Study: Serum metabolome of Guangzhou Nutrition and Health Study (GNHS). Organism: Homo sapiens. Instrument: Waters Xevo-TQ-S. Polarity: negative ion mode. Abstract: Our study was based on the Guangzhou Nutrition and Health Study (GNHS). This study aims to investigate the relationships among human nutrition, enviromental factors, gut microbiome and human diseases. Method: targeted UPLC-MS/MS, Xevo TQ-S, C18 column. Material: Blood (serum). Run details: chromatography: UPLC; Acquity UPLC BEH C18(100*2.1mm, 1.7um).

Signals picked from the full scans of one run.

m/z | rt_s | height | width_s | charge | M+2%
306.120 | 649 | 1.7e4 | 2 | - | -
530.100 | 651 | 4.4e5 | 2 | - | -
306.120 | 655 | 1.5e4 | 3 | - | -
526.100 | 658 | 2.1e5 | 3 | - | -
530.100 | 659 | 1.5e5 | 2 | - | -
318.130 | 659 | 1.7e5 | 2 | - | -
306.120 | 660 | 2.8e5 | 3 | - | -
308.120 | 660 | 7.1e4 | 3 | - | -
318.130 | 676 | 1.3e3 | 1 | - | -
